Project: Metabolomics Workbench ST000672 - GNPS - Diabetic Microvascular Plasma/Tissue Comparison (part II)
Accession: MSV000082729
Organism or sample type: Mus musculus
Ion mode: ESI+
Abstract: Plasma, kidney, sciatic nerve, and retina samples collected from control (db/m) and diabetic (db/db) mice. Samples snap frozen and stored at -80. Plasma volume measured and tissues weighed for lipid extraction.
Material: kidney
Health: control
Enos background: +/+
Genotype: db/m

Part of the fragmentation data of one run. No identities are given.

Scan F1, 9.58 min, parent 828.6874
184.0734; 4
197.0780; 1
211.0962; 22
613.5719; 3
623.5066; 2
627.5293; 1
645.4853; 19
687.6298; 1
769.4759; 22
811.6542; 3
828.6862; 100

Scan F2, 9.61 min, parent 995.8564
184.0731; 15
197.0825; 1
685.5652; 1
711.5786; 1
739.6079; 1
935.6526; 1
995.8475; 100

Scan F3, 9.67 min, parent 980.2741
147.0613; 1
207.0331; 1
221.0854; 2
281.0508; 7
291.2340; 2
295.1027; 1
341.0167; 3
355.0703; 8
415.0394; 1
429.0897; 11
503.1068; 8
655.4935; 2
922.7202; 1
945.7859; 1
963.2290; 1
963.2759; 1
963.7296; 28
980.2760; 100

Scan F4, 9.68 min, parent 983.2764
59.0638; 1
184.0714; 2
221.0849; 2
281.0529; 3
282.0534; 1
283.0501; 1
355.0710; 2
356.0771; 2
429.0858; 1
430.0956; 3
431.0856; 3
432.0909; 2
503.1043; 1
504.1097; 2
505.0992; 2
506.1064; 2
965.7360; 2
983.2736; 100

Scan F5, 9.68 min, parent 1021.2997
59.0631; 3
184.0740; 9
601.5352; 1
602.5914; 1
627.5260; 1
628.5265; 1
650.5192; 1
693.5013; 1
765.6154; 1
961.5662; 1
963.7887; 1
991.8091; 1
1012.1792; 1
1012.6126; 1
1012.6757; 1
1013.0688; 1
1018.5906; 1
1021.3041; 100

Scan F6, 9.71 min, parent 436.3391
88.1224; 4
102.1261; 4
127.1435; 6
149.0240; 52
261.1570; 9
271.9866; 9
279.1661; 9
349.2238; 8
375.9951; 5
391.2769; 56
436.3383; 100

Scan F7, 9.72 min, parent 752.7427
337.2719; 4
338.2745; 8
361.2740; 17
392.2968; 13
454.4365; 13
455.4407; 7
479.4059; 7
481.4267; 4
495.4425; 7
507.4472; 8
509.4421; 5
523.4694; 10
535.4707; 5
611.5397; 8
716.7260; 7
717.6695; 40
734.7427; 59
752.7479; 100

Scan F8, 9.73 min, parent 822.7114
100.1126; 6
184.0736; 38
198.0864; 8
477.4205; 6
521.4539; 6
639.5178; 5
681.5806; 6
734.5757; 17
735.5706; 100
762.4741; 7
762.6166; 7
763.5862; 8
764.5414; 8
764.5775; 5
764.6121; 8
787.6589; 5
804.5486; 7
805.6638; 8

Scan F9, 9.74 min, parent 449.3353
59.0633; 78
329.0009; 2
350.3518; 2
419.3102; 2
449.3373; 100

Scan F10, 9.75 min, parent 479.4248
88.1134; 100
89.1164; 23
149.0274; 1

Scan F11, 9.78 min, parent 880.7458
121.1007; 4
135.1171; 5
149.1324; 8
163.1481; 5
175.1490; 3
177.1645; 4
189.1638; 4
197.0808; 100
203.1797; 4
217.1950; 4
231.1019; 3
237.1121; 10
251.1283; 4
263.1295; 6
781.6163; 4
793.5962; 15
845.6788; 10
863.6915; 90

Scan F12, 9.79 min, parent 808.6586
184.0737; 34
185.0758; 5
186.0794; 2
208.0984; 2
210.1108; 3
623.5038; 4
625.5101; 5
721.6072; 2
749.5024; 4
749.5374; 2
805.9686; 2
808.6564; 100

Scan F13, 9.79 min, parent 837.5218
88.1129; 1
184.0716; 1
340.0019; 1
445.4779; 1
463.4862; 3
652.5360; 2
654.6133; 6
778.6062; 13
837.5204; 100

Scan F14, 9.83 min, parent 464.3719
74.0989; 54
88.1149; 21
199.1367; 1
342.9982; 6
377.2127; 6
447.1134; 4
447.3599; 13
464.3700; 100

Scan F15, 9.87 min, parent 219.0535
54.9882; 6
54.9967; 1
71.9533; 6
98.9761; 100
158.9982; 12
159.0323; 44
159.0540; 2
160.0051; 2
202.1072; 3

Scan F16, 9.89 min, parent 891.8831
88.1117; 12
184.0709; 7
233.1880; 3
578.5229; 6
760.5384; 2
760.5868; 21
790.5709; 2
790.6324; 3
804.7698; 4
809.5757; 3
809.6442; 3
831.6226; 3
832.6384; 2
833.6827; 21
874.7003; 3
874.7149; 6
883.1045; 5
891.8848; 100

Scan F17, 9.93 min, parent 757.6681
146.9812; 5
184.0727; 17
197.0791; 3
441.2570; 3
552.5044; 12
574.4919; 22
698.4762; 37
698.5295; 4
739.4663; 4
740.5688; 7
757.6651; 100

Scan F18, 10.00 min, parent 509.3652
118.1252; 6
128.0669; 2
147.1179; 3
149.1315; 5
151.0751; 8
154.0632; 3
169.1080; 3
175.1491; 4
181.0853; 3
182.0596; 3
195.1053; 4
197.0794; 55
231.1021; 2
237.1001; 6
237.1207; 9
245.1212; 3
263.1298; 5
509.3601; 100

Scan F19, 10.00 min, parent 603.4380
88.1147; 4
133.1061; 2
135.1190; 2
151.0771; 2
159.1175; 2
173.1409; 1
175.1560; 1
197.0817; 28
215.1775; 2
237.1180; 3
262.2487; 3
263.1285; 2
263.2577; 2
267.2205; 2
373.2267; 2
575.4312; 3
585.4370; 4
603.4417; 100

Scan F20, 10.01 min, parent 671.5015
119.0865; 2
123.1154; 2
159.1193; 2
163.1432; 1
197.0817; 13
197.0964; 3
215.1937; 1
217.1953; 1
231.2041; 3
325.2805; 1
339.3044; 3
405.3379; 1
451.2866; 1
575.4108; 5
601.4227; 1
612.2827; 2
639.4707; 2
671.5024; 100

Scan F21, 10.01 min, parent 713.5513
133.1003; 2
135.1251; 1
163.1522; 2
173.1348; 1
184.0719; 3
197.0819; 21
201.1586; 1
237.1151; 2
263.1277; 1
271.2455; 1
341.2172; 1
529.4861; 1
575.4031; 2
577.4203; 2
631.4681; 1
681.5073; 2
695.5359; 4
713.5486; 100

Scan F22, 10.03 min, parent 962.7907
59.0637; 2
100.1129; 4
184.0715; 1
689.4966; 1
874.7136; 2
874.7433; 1
875.7287; 15
877.7083; 1
902.6525; 1
902.7128; 1
927.7853; 1
927.8281; 1
945.7336; 1
945.8101; 2
945.9332; 1
959.7048; 1
959.7616; 1
962.7980; 100

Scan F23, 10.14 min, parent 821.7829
263.2372; 2
313.2722; 3
521.4553; 6
522.4586; 11
523.4718; 50
524.4751; 82
547.4712; 51
548.4747; 100
549.4873; 25
550.4907; 52
551.5035; 5
552.5070; 9
575.5029; 36
576.5070; 86
577.5226; 2
578.5194; 6
734.5676; 8
804.7150; 5

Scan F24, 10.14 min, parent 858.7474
184.0740; 3
262.2537; 3
537.4862; 5
547.4648; 2
549.4857; 3
561.4872; 5
563.4994; 3
573.4784; 5
575.5009; 7
585.4813; 5
587.5048; 2
599.5038; 3
601.5186; 5
603.5364; 2
840.8114; 20
841.7175; 5
841.7542; 2
858.7438; 100

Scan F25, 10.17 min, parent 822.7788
184.0734; 3
521.4553; 3
523.4731; 33
524.4758; 8
525.4811; 7
547.4681; 3
548.4758; 12
549.4859; 100
550.4904; 12
551.5006; 55
552.5035; 2
553.5068; 3
563.4975; 3
576.5092; 6
577.5165; 38
579.5264; 2
735.5676; 9
805.7169; 2

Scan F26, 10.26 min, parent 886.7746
184.0717; 1
262.2431; 1
551.4863; 1
552.5118; 2
553.4995; 1
573.4858; 2
587.4996; 10
589.5164; 20
591.5362; 1
599.5031; 7
601.5182; 12
612.5002; 1
613.5126; 2
615.5183; 1
615.5400; 1
868.8451; 3
869.7540; 8
886.7786; 100

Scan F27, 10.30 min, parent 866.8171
88.0789; 1
88.1136; 24
184.0733; 1
521.4836; 2
524.4725; 1
549.5021; 1
551.5059; 2
577.5411; 1
579.5336; 1
598.4816; 1
624.5095; 1
735.5705; 1
763.4780; 1
784.5749; 1
806.7114; 1
808.5762; 5
849.8058; 1
866.8104; 100

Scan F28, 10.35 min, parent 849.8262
239.2374; 3
263.2368; 4
264.2410; 2
313.2742; 4
548.4743; 4
549.4875; 24
550.4901; 38
551.5018; 50
552.5047; 67
575.5013; 69
576.5051; 100
577.5176; 20
578.5200; 37
603.5347; 4
604.5374; 10
814.7368; 3
832.7479; 8
847.0609; 4

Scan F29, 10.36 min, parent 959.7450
100.1148; 2
102.1289; 40
103.1324; 4
575.5031; 2
631.4998; 2
942.7747; 2
959.7410; 100

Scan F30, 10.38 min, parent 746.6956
147.1185; 2
165.1608; 1
175.1496; 3
184.0719; 37
225.2580; 2
233.2237; 2
243.2084; 2
300.2825; 2
300.3014; 2
369.3533; 100
486.4183; 4
605.5405; 28
605.5736; 2
631.5649; 7
668.6283; 6
686.6419; 32
703.4650; 4
746.6992; 30

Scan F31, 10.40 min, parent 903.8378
601.5159; 13
602.5208; 52
603.5245; 97
604.5297; 100
605.5399; 47
606.5430; 37
629.5422; 3
630.5502; 3
647.4946; 3
816.6971; 2
868.7800; 3
886.7808; 29

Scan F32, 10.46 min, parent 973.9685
88.1138; 10
89.1164; 1
102.1302; 1
262.2518; 1
602.5830; 3
604.6030; 1
612.6152; 1
628.5475; 1
630.6139; 6
848.5350; 1
856.8417; 2
868.8603; 1
886.8599; 1
886.8848; 1
905.7437; 1
955.7199; 1
970.8489; 2
973.9556; 100

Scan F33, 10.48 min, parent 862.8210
263.2393; 3
313.2738; 2
537.4874; 2
547.4752; 2
549.4860; 5
551.5018; 2
561.4879; 13
563.5032; 67
565.5193; 74
575.5031; 81
577.5182; 41
589.5186; 100
591.5333; 21
603.5337; 26
605.5500; 2
617.5477; 3
845.7576; 6
860.0206; 1

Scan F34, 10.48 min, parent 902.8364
552.5066; 3
553.5089; 3
575.5007; 5
577.5166; 3
578.5231; 3
579.5305; 3
581.5420; 2
599.5042; 2
600.5020; 8
601.5140; 24
602.5215; 9
603.5334; 100
604.5378; 12
605.5446; 29
628.5358; 6
629.5449; 13
867.7689; 2
885.7811; 21

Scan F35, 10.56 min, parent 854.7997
240.2385; 1
551.4992; 5
552.5035; 6
553.5106; 12
554.5151; 14
555.5204; 7
577.5205; 4
578.5226; 8
579.5248; 22
580.5275; 30
581.5293; 23
582.5463; 1
607.5613; 1
608.5834; 1
626.5112; 1
767.5477; 2
837.7892; 1
854.7969; 100

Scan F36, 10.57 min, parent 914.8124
262.2515; 3
264.2700; 3
565.5156; 1
589.5170; 1
591.5369; 2
593.5363; 1
599.4982; 8
601.5112; 5
612.6019; 4
613.5305; 1
614.6230; 2
615.5329; 7
617.5499; 16
630.6175; 6
632.6221; 2
896.8781; 40
897.7836; 5
914.8107; 100

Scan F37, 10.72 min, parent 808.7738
184.0734; 100
185.0767; 13
186.0757; 7
509.4909; 20
523.4724; 5
535.5057; 96
537.5229; 56
549.4882; 20
551.4996; 5
563.5377; 42
565.5568; 7
623.5037; 6
625.5091; 9
748.5623; 8
749.5105; 12
791.7197; 6
791.7559; 14
808.7834; 53

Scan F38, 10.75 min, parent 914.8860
88.1150; 9
184.0697; 4
262.2523; 16
264.2687; 5
579.5362; 5
593.5428; 21
612.6207; 5
615.5272; 4
630.6157; 100
632.6339; 20
813.6530; 7
813.6845; 5
854.6273; 8
856.8205; 6
885.2445; 4
896.8589; 9
897.8065; 5
914.8824; 65

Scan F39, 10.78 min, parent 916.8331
264.2681; 10
575.5040; 1
593.5546; 2
601.5145; 6
603.5378; 3
614.6222; 12
615.5389; 3
617.5504; 6
619.5645; 6
629.5511; 2
632.6305; 5
634.6514; 2
643.5616; 2
858.7801; 1
898.8903; 70
899.8012; 2
899.9460; 1
916.8245; 100

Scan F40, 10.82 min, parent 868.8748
253.2531; 2
254.2563; 1
578.6862; 1
579.5341; 44
580.5367; 95
581.5391; 100
866.0447; 2

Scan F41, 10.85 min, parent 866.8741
123.1170; 1
235.2417; 1
253.2517; 8
327.2893; 4
577.6890; 7
579.5311; 100
580.5560; 22
580.7556; 2
580.9254; 17
581.1171; 8
581.2887; 16
581.4725; 9
581.6754; 8
581.7027; 1
581.8436; 1
593.5482; 2
864.0491; 5

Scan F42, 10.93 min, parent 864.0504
537.5235; 2
538.5255; 4
562.5276; 4
563.5392; 31
564.5427; 63
565.5535; 7
566.5575; 13
576.5060; 3
577.5167; 7
578.5216; 15
589.5545; 41
590.5578; 100
591.5715; 3
592.5715; 5
603.5316; 2
604.5372; 5
618.5856; 2
846.7972; 23

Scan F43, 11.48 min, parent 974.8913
547.4709; 13
561.4901; 20
575.5062; 51
589.5126; 13
603.5355; 9
632.6319; 8
673.6008; 6
675.6286; 44
677.6443; 81
689.6298; 12
689.6606; 8
701.6420; 39
703.6581; 100
715.6667; 8
717.6761; 15
956.7217; 12
957.8658; 7
958.0299; 15

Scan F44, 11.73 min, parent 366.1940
88.1138; 47
102.1296; 1
201.0480; 12
223.1115; 1
263.0186; 2
279.0938; 100
282.1863; 1
296.9118; 2
314.9225; 2
324.2062; 1
331.9537; 1
366.1991; 40

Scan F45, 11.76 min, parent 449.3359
59.0631; 43
88.1131; 2
102.1295; 2
265.1602; 1
337.1585; 1
362.2235; 1
366.1830; 1
366.2084; 1
387.0912; 1
388.9756; 1
389.0233; 1
389.0968; 1
389.1600; 1
389.2714; 1
391.2329; 1
405.0312; 1
431.2918; 1
449.3390; 100

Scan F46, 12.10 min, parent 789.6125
184.0731; 15
185.0756; 2
604.5364; 2
648.5037; 3
649.5071; 1
746.4783; 1
789.6142; 100

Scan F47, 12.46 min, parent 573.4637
59.0623; 15
88.1142; 2
355.2792; 4
413.2741; 1
415.2721; 5
453.1920; 3
513.1971; 2
513.2131; 1
522.2921; 3
556.2572; 1
556.2772; 3
573.4631; 100

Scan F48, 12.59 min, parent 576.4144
57.0740; 1
88.1151; 1
102.1283; 5
121.0656; 1
133.0877; 2
177.1128; 2
186.1599; 1
233.1910; 1
277.2146; 3
321.2477; 1
414.2674; 1
447.2503; 1
447.2703; 1
459.2484; 1
518.3298; 2
559.3800; 18
576.4090; 100

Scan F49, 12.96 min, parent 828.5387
623.5052; 1
645.4854; 14
769.4766; 15
828.5487; 100

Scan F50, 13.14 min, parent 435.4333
59.0625; 4
84.0817; 11
88.1138; 100
89.1160; 10
127.0861; 5
348.3256; 9
352.1682; 7
352.1960; 43
352.2231; 12
375.2522; 7
399.3215; 9
417.3355; 7
435.4315; 87

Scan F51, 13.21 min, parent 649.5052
88.1134; 14
184.0739; 2
262.2464; 1
341.3001; 1
551.5081; 2
562.3423; 3
562.4017; 100
631.6224; 5
631.6398; 1
632.3521; 1
649.5010; 45

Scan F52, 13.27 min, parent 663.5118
88.1133; 4
102.1287; 6
184.0722; 2
327.0795; 2
383.1400; 7
439.2015; 27
495.2672; 85
525.8918; 3
551.3267; 82
562.3576; 3
562.3979; 17
576.4134; 32
603.2688; 3
607.3889; 100

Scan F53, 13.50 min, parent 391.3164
57.0729; 2
71.0877; 3
113.1329; 2
121.0286; 2
149.0235; 100
167.0340; 12
261.1488; 2
279.1593; 7

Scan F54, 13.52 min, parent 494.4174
60.0839; 4
88.1137; 13
102.1284; 100
103.1313; 51
104.1345; 9
283.2582; 2
365.1906; 7
374.0159; 2
406.4067; 10
408.2209; 2
413.1017; 4
431.1597; 2
436.2271; 2
459.2589; 4
476.2996; 3
477.2503; 4
477.2971; 4
477.3243; 4

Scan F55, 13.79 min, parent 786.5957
184.0729; 14
645.4821; 3
727.4791; 1
743.4643; 2
786.5955; 100

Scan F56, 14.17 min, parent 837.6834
184.0730; 2
652.5342; 6
654.6124; 10
777.5930; 1
778.6057; 18
837.6736; 100

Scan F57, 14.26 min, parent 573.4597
59.0628; 16
453.2298; 1
513.1844; 1
513.2468; 1
556.2853; 7
573.4641; 100

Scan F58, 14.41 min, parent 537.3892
88.1132; 1
147.0696; 1
281.0510; 2
282.0522; 3
342.0202; 1
459.2022; 1
477.2038; 1
504.1073; 3
520.1320; 1
537.3925; 100

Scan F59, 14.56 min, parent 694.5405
184.0718; 1
253.2520; 1
407.2556; 2
579.5344; 100
694.5365; 22

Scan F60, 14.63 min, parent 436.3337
88.1135; 39
102.1279; 22
113.1296; 3
149.0225; 94
167.0314; 16
263.0523; 5
271.9825; 17
279.1585; 27
332.0365; 4
376.0662; 15
391.2848; 100
419.3138; 20
419.3550; 4

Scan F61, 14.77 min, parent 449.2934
59.0633; 100
88.1130; 2
102.1276; 4
350.3444; 2
388.9984; 1
389.0332; 2
449.2868; 82

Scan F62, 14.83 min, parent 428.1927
60.0848; 2
88.1136; 62
102.1282; 100
185.1206; 4
250.9980; 4
271.1587; 20
299.1488; 7
323.9068; 4
323.9640; 13
324.0249; 2
338.8542; 1
344.9939; 5
345.9934; 5
367.9442; 19

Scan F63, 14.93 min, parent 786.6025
184.0729; 13
601.5104; 1
645.4813; 3
743.4595; 1
786.5939; 100

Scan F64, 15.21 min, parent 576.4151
88.1146; 1
102.1270; 5
133.0841; 1
165.0965; 1
233.1855; 1
277.2144; 3
277.2299; 1
413.2569; 1
447.2619; 3
459.2455; 1
518.3245; 2
559.3780; 13
559.3955; 4
576.4104; 100

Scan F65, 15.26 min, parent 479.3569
88.1135; 100
89.1160; 27
413.2691; 1

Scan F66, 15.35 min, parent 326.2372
84.0823; 2
85.0414; 2
88.1128; 100
89.1168; 2
107.9657; 7
107.9727; 1
181.0101; 5
225.1615; 2
239.1553; 12
242.1850; 1
265.9556; 14
265.9847; 13
267.1404; 3
309.1501; 1
309.2010; 1
309.2218; 25
309.2494; 3

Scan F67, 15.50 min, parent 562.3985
88.1139; 14
102.1281; 2
124.0781; 1
413.2645; 3
502.1025; 1
502.1952; 2
504.1948; 4
562.3991; 100

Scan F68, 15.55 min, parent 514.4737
88.1134; 96
102.1249; 6
116.1408; 4
132.1410; 3
133.0854; 3
329.2078; 8
413.2662; 100
429.2467; 4
497.3959; 1
514.4813; 67

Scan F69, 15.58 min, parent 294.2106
88.1143; 13
102.1292; 20
103.1319; 15
113.9515; 14
131.9631; 12
149.9586; 11
161.0958; 34
174.0071; 17
174.0387; 12
193.1517; 12
203.1073; 28
211.1093; 12
221.1170; 67
234.0283; 12
234.0577; 20
252.1695; 12
277.1824; 60
294.2131; 100

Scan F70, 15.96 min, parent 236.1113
74.9311; 5
98.9760; 34
102.1282; 5
113.0602; 9
115.9581; 5
124.0873; 4
134.9893; 13
158.0128; 41
159.0649; 100
176.0139; 7
180.1144; 4
194.0929; 9
194.1303; 6
201.1030; 6
218.0711; 4
218.1279; 3
219.0872; 4
219.1129; 14

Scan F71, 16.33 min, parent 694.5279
184.0739; 2
407.2534; 1
579.5346; 100
677.5035; 2
694.5364; 28

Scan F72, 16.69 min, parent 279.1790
54.9882; 2
88.1131; 13
98.9761; 100
121.0290; 2
149.0233; 44
158.0130; 2
158.9965; 48
159.0327; 60
173.0523; 2
177.0438; 2
201.0462; 21
205.0859; 5
218.9359; 1
219.0179; 3
219.0537; 21
219.0896; 17

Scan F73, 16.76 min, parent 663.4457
102.1279; 2
327.0782; 2
383.1288; 1
383.1506; 2
413.2719; 2
439.2030; 9
493.7045; 1
495.2661; 28
525.8890; 1
525.9089; 1
551.3313; 21
562.4004; 7
576.4200; 10
600.2402; 1
603.3021; 2
607.3931; 29
661.3341; 2
663.4519; 100

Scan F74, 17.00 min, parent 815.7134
184.0730; 100
630.5554; 3
632.5057; 5
756.5001; 16
797.6855; 5
